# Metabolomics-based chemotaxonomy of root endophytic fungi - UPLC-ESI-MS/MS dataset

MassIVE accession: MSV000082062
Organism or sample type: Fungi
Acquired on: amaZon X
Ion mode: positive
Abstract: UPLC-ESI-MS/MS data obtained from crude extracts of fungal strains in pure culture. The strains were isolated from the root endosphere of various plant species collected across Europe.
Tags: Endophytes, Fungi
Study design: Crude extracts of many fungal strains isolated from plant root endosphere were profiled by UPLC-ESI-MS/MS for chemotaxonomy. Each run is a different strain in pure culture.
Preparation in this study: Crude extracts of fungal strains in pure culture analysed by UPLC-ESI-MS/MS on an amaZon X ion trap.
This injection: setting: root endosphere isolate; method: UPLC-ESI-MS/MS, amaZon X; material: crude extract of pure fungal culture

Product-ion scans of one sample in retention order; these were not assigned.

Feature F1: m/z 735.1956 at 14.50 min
# LARGE, above 25% of base peak
654.397; 733.452; 502.273; 520.279; 501.169; 653.340; 655.420
# SMALL, below 25%
653.719; 521.156; 729.553; 503.331; 386.055; 519.265; 454.048; 676.460; 678.304; 428.147; 328.979; 654.946; 491.215; 653.918; 687.397

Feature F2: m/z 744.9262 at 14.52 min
# LARGE, above 25% of base peak
663.439; 664.355; 607.357; 608.324; 665.344
# SMALL, below 25%
551.228; 609.331; 552.262; 666.394; 553.268; 495.182; 736.639; 601.484; 741.460; 739.631; 496.163; 734.580; 610.321; 726.428; 735.633; 742.529; 602.539

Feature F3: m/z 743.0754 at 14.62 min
# LARGE, above 25% of base peak
663.405; 664.358
# SMALL, below 25%
607.295; 608.369; 665.422; 551.170; 665.062; 552.288

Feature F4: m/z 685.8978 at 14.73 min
# LARGE, above 25% of base peak
668.317; 683.397; 683.210; 654.315; 290.053; 640.231
# SMALL, below 25%
684.272; 641.292; 595.178; 288.803; 284.022; 625.338; 529.053; 667.178; 320.993; 661.334; 371.964; 426.809; 431.023; 471.085; 515.210; 653.302

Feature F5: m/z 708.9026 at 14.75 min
# LARGE, above 25% of base peak
663.410; 664.355
# SMALL, below 25%
607.314; 608.337; 665.354; 551.211; 609.298; 510.433; 552.225; 528.383; 276.061; 553.285; 546.248

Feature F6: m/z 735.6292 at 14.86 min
# LARGE, above 25% of base peak
655.067; 733.416; 510.272; 654.184; 655.392; 733.778; 653.462; 361.178; 456.241; 657.241; 654.560; 530.397; 656.479; 389.084; 675.429
# SMALL, below 25%
663.246; 691.366; 658.367; 593.431; 472.178; 636.230; 490.994

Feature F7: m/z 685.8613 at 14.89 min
# LARGE, above 25% of base peak
683.405; 512.866; 666.991; 489.354; 668.431; 667.398; 583.333; 224.084; 221.053; 517.179; 308.960; 542.272; 625.397; 459.047; 390.084; 610.366; 515.156; 444.932; 603.303; 648.366; 597.179; 599.431

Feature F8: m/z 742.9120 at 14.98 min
# LARGE, above 25% of base peak
663.378; 664.337
# SMALL, below 25%
607.368; 608.306; 601.601; 552.223; 609.395; 676.272; 665.441; 602.748; 675.417

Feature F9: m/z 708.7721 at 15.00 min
# LARGE, above 25% of base peak
663.372; 664.351; 607.321
# SMALL, below 25%
608.339; 665.346; 609.290; 551.174; 641.581; 662.830; 552.233; 690.513

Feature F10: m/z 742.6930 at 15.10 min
# LARGE, above 25% of base peak
663.372; 664.375
# SMALL, below 25%
607.306; 608.247; 601.411; 665.264; 608.405; 662.956; 602.458; 721.867; 724.460; 543.293; 679.652; 722.558; 726.395; 551.279; 571.460; 602.116; 620.116

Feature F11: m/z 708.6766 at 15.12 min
# LARGE, above 25% of base peak
663.400; 664.346; 607.321
# SMALL, below 25%
608.288; 665.342; 530.373; 276.206; 692.631; 259.182; 551.174; 609.249; 553.243; 552.032; 450.207; 675.294; 607.778; 548.381; 448.116; 565.584; 552.280; 228.084; 639.383

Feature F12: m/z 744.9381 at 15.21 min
# LARGE, above 25% of base peak
663.402; 664.365
# SMALL, below 25%
665.344; 607.206; 601.525; 741.531; 739.514; 608.157; 740.496; 607.377; 461.132; 661.242; 727.561; 743.400; 631.081; 664.873; 696.430; 742.935; 484.240; 666.545; 553.148; 725.571

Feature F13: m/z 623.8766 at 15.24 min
# LARGE, above 25% of base peak
547.251; 438.179; 607.053; 577.453; 383.022; 519.117; 381.191; 369.134; 230.991; 463.209; 505.147; 358.960; 607.314; 270.147; 541.303; 425.115; 605.377; 377.028; 482.147; 375.022
# SMALL, below 25%
606.485; 440.240

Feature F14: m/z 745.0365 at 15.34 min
# LARGE, above 25% of base peak
664.394; 663.391; 665.340
# SMALL, below 25%
463.069; 331.068; 742.527; 602.443; 666.480; 661.318; 465.120; 341.149; 728.464; 607.223; 657.484; 726.571; 496.365; 662.982; 667.224; 742.712; 402.272; 608.215; 670.522

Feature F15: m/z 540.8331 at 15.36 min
# LARGE, above 25% of base peak
522.403; 523.410
# SMALL, below 25%
522.644; 524.494; 284.147; 266.245; 523.760; 504.303; 523.008; 495.179; 254.147; 460.129; 330.115; 312.233; 311.147; 372.084; 341.022; 256.119; 458.146; 203.991

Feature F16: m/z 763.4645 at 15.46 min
# LARGE, above 25% of base peak
682.389; 529.228; 530.244; 548.238; 681.290; 413.141; 547.247
# SMALL, below 25%
683.385; 531.188; 414.148; 681.863; 680.789; 546.398; 681.452; 546.840; 760.147; 543.205; 682.078; 625.459; 544.053; 549.166; 649.365

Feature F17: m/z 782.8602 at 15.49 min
# LARGE, above 25% of base peak
699.330; 780.572; 502.277; 734.943; 614.229; 669.366; 601.491; 737.548; 471.178
# SMALL, below 25%
513.178; 780.789; 520.181; 779.808; 429.209; 406.148; 745.682; 555.366; 500.053; 297.147; 527.147; 723.557; 389.147

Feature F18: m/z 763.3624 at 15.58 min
# LARGE, above 25% of base peak
682.138; 621.343; 682.372; 719.493; 720.432; 678.053; 484.209; 531.178; 530.218; 675.308; 543.428
# SMALL, below 25%
548.200; 761.633; 657.459; 719.247; 717.430; 587.334; 683.579; 681.088; 475.053; 357.022; 500.242

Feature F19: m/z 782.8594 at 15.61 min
# LARGE, above 25% of base peak
503.204; 350.044; 780.616; 561.428; 655.742; 737.366; 587.459; 524.647; 520.307; 764.570; 724.401; 599.432; 722.441; 520.053; 612.553; 357.991; 380.687; 283.053; 576.334; 475.054; 670.336; 571.397

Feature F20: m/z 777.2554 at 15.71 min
# LARGE, above 25% of base peak
709.482; 438.209; 461.241; 418.979; 475.088; 416.984; 500.993; 631.367; 614.155; 760.550; 363.086; 481.147; 710.369; 363.865; 719.653; 509.397; 737.404; 643.303; 573.459; 595.326; 719.416; 328.116

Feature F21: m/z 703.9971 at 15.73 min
# LARGE, above 25% of base peak
569.285; 418.964
# SMALL, below 25%
570.273; 425.060; 262.958; 621.343; 420.013; 622.288; 623.310; 407.108; 701.553; 284.958; 685.439; 686.477; 699.372; 571.312; 391.978; 525.156; 684.382; 256.928; 700.570; 525.303

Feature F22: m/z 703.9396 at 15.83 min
# LARGE, above 25% of base peak
569.211; 569.384; 621.259; 418.921; 284.945; 419.187; 570.280; 425.176; 376.053; 424.980; 657.397
# SMALL, below 25%
564.459; 264.031; 396.084; 484.272; 563.491; 605.240; 561.366; 502.864; 435.053; 391.084; 622.366

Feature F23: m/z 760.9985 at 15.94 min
# LARGE, above 25% of base peak
681.369; 682.350
# SMALL, below 25%
680.758; 561.182; 683.339; 482.121; 664.346; 480.155; 482.353; 562.201; 677.381; 672.595; 506.272; 534.240; 562.409; 649.433; 547.276; 680.242; 393.264; 545.316; 678.242; 348.022

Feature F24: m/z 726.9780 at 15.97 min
# LARGE, above 25% of base peak
681.352
# SMALL, below 25%
682.334; 543.196; 683.202; 545.153; 680.791; 683.418; 549.469; 663.404; 294.928; 708.272; 613.335; 469.210; 709.553; 368.928; 459.048; 447.165; 642.226; 545.453; 708.497; 544.020; 498.116

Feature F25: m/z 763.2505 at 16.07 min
# LARGE, above 25% of base peak
682.326; 482.201; 681.008
# SMALL, below 25%
483.151; 547.772; 562.303; 693.616; 498.189; 664.342; 236.125; 500.265; 607.209; 471.952; 761.623; 681.406; 683.264; 501.084; 683.070; 674.536; 505.211; 568.774; 413.216

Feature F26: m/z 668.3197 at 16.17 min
# LARGE, above 25% of base peak
586.379; 587.311
# SMALL, below 25%
588.331; 589.304

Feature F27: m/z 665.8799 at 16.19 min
# LARGE, above 25% of base peak
586.346; 587.278
# SMALL, below 25%
586.629; 530.295; 588.371; 531.288

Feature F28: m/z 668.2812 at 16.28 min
# LARGE, above 25% of base peak
587.350; 586.337
# SMALL, below 25%
588.323; 586.850; 464.054; 544.272; 578.272; 530.241; 469.233; 579.615; 585.178; 411.116; 584.304; 589.296; 529.085; 666.366; 312.266

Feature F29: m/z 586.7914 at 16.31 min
# LARGE, above 25% of base peak
530.241; 474.133; 531.228
# SMALL, below 25%
475.139; 475.312; 532.360; 476.105; 285.154; 274.929; 569.084; 532.116; 439.148; 568.142; 418.896

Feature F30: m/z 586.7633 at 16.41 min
# LARGE, above 25% of base peak
530.176; 474.170; 531.225
# SMALL, below 25%
475.067; 532.178; 568.367; 550.461; 486.990; 531.603; 405.116; 530.541; 506.177; 390.154; 507.114; 532.740; 475.314; 413.143

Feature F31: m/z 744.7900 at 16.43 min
# LARGE, above 25% of base peak
663.369; 664.352; 603.523
# SMALL, below 25%
604.472; 665.422; 607.311; 608.269; 544.237; 463.115; 547.334; 461.304; 728.375; 601.421; 742.615; 739.434; 606.649; 662.403; 531.053; 545.147; 530.429; 504.116; 657.462

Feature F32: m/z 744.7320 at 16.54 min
# LARGE, above 25% of base peak
663.367; 664.363; 603.446
# SMALL, below 25%
607.279; 604.451; 463.069; 608.311; 665.351; 601.404; 609.867; 489.211; 665.061; 464.116; 727.211; 609.269; 388.116; 388.970; 531.301; 727.593; 617.306; 445.089; 658.273

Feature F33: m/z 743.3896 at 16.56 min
# LARGE, above 25% of base peak
663.397; 664.330; 603.445
# SMALL, below 25%
665.395; 607.250; 608.195; 602.502; 601.326; 741.338; 741.123; 601.639; 600.505; 515.353; 464.241; 601.997; 741.615; 486.178; 487.272; 527.115; 575.365; 697.429; 608.425

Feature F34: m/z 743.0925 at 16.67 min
# LARGE, above 25% of base peak
663.383; 603.484; 664.347
# SMALL, below 25%
608.309; 601.420; 665.343; 461.108; 379.149; 602.471; 662.915; 293.085; 557.272; 665.124; 725.687; 607.263; 724.584; 489.363; 543.148; 502.961; 620.026; 536.209; 600.328

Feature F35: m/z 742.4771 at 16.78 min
# LARGE, above 25% of base peak
663.417; 664.318
# SMALL, below 25%
607.376; 601.456; 603.430; 740.647; 602.460; 463.023; 632.402; 608.315; 697.417; 635.407; 599.395; 613.178; 603.697; 713.694; 601.856; 669.272; 695.244; 600.535; 462.065; 475.303

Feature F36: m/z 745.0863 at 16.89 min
# LARGE, above 25% of base peak
603.483; 604.494
# SMALL, below 25%
605.456; 602.546; 664.423; 661.254; 743.484; 489.171; 608.380; 436.834; 663.446; 699.576; 700.364; 709.527; 360.928; 309.045; 463.203; 663.214; 681.398; 571.179; 610.334; 560.241

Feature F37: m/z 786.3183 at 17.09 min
# LARGE, above 25% of base peak
529.552; 395.086; 722.506; 649.334; 661.259; 757.805; 740.610; 702.930; 703.570; 375.239; 768.617; 599.441; 703.255; 739.272; 475.034; 741.649; 450.209; 459.115; 440.178; 504.196; 769.490; 710.647

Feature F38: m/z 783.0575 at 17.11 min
# LARGE, above 25% of base peak
408.991; 781.524; 529.295; 699.174; 406.878; 599.297; 612.367; 643.491; 324.116; 763.906; 701.928; 509.303; 371.091; 501.147; 781.305; 348.178; 747.491; 764.584
# SMALL, below 25%
766.746; 599.577; 766.463; 764.810

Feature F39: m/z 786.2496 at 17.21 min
# LARGE, above 25% of base peak
740.522; 460.905; 564.397; 758.523; 722.488; 707.422; 393.053; 651.539; 754.523; 769.689; 522.078; 702.475; 767.080; 769.503; 722.714; 624.303; 514.515; 697.334; 738.866; 695.178; 707.247; 782.148

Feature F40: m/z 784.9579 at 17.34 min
# LARGE, above 25% of base peak
600.384; 524.272; 768.742; 599.353; 767.654; 696.491; 525.365; 447.866; 741.366; 599.656; 453.334; 395.021; 768.554; 767.450; 517.148; 645.553
# SMALL, below 25%
571.303; 737.648; 766.364; 325.115; 502.177; 724.365

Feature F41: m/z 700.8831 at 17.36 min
# LARGE, above 25% of base peak
682.638; 683.547
# SMALL, below 25%
684.510; 634.694; 681.361; 340.147; 665.646; 663.655; 252.991; 646.399; 364.210; 282.098; 358.022; 664.637; 365.428; 648.560; 646.667; 681.557; 400.115; 666.809; 636.677; 337.240

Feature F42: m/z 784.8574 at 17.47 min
# LARGE, above 25% of base peak
521.303; 765.740; 507.272; 699.397; 738.493; 702.056; 578.992; 664.179; 528.014; 701.460
# SMALL, below 25%
739.522; 600.523; 523.366; 778.334; 756.366; 620.521; 601.614; 700.364; 558.802; 743.863; 695.054; 367.957
